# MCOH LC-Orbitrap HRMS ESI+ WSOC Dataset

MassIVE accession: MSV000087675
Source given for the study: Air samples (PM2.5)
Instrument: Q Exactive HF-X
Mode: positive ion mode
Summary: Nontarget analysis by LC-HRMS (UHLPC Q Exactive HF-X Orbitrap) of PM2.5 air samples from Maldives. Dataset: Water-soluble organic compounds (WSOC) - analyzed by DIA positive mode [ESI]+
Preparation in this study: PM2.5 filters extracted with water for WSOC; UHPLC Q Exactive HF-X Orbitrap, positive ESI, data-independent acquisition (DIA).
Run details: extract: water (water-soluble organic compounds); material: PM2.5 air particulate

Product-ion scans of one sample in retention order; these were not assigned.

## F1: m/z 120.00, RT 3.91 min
53.039 : 42;
55.054 : 100;
58.029 : 61;
65.039 : 54;
67.054 : 53;
79.059 : 71;
81.077 : 41;
91.059 : 63;
95.053 : 39;
100.079 : 72

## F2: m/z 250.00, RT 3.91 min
53.039 : 35;
57.070 : 75;
65.039 : 49;
71.086 : 53;
77.041 : 28;
79.059 : 100;
95.053 : 42;
105.046 : 39;
149.023 : 38;
167.034 : 78

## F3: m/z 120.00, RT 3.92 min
53.039 : 40;
55.054 : 100;
58.029 : 61;
65.039 : 51;
67.054 : 57;
79.059 : 80;
81.077 : 42;
91.059 : 72;
95.053 : 46;
100.079 : 82

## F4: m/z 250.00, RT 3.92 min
53.039 : 35;
57.070 : 76;
65.039 : 45;
71.086 : 55;
77.041 : 25;
79.059 : 100;
95.053 : 47;
105.046 : 44;
149.023 : 36;
167.034 : 74

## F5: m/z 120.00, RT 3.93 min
53.039 : 39;
55.054 : 100;
58.029 : 53;
65.039 : 51;
67.054 : 55;
79.059 : 75;
81.077 : 40;
91.059 : 65;
95.053 : 41;
100.079 : 69

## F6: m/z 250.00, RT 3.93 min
53.039 : 37;
57.070 : 72;
65.039 : 53;
71.086 : 53;
77.041 : 28;
79.059 : 100;
95.053 : 49;
105.046 : 46;
149.023 : 38;
167.034 : 76

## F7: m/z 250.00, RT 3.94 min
62.982 : 19;
71.940 : 20;
78.960 : 14;
104.993 : 100;
113.034 : 14;
142.939 : 17;
149.972 : 36;
164.920 : 73;
180.894 : 44;
196.868 : 32

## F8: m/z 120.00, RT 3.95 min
58.065 : 100;
59.073 : 56;
60.045 : 60;
63.929 : 64;
65.926 : 36;
90.921 : 30;
91.929 : 28;
100.079 : 35;
106.948 : 34;
118.086 : 47

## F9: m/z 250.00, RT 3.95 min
62.982 : 23;
69.992 : 26;
78.960 : 21;
104.993 : 96;
113.034 : 31;
142.939 : 25;
164.920 : 100;
180.894 : 63;
196.868 : 43;
244.093 : 24

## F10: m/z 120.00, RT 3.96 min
55.055 : 31;
58.065 : 100;
59.073 : 64;
60.045 : 82;
63.929 : 40;
90.921 : 31;
91.929 : 30;
100.079 : 43;
106.948 : 39;
118.086 : 44

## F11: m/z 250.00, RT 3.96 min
62.982 : 24;
69.992 : 29;
78.960 : 24;
104.994 : 100;
113.035 : 35;
142.939 : 24;
164.920 : 95;
180.894 : 62;
196.868 : 52;
244.093 : 29

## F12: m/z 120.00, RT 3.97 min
55.055 : 30;
58.029 : 30;
58.065 : 100;
59.073 : 62;
60.045 : 97;
63.929 : 35;
90.921 : 34;
100.079 : 54;
106.948 : 44;
118.086 : 42
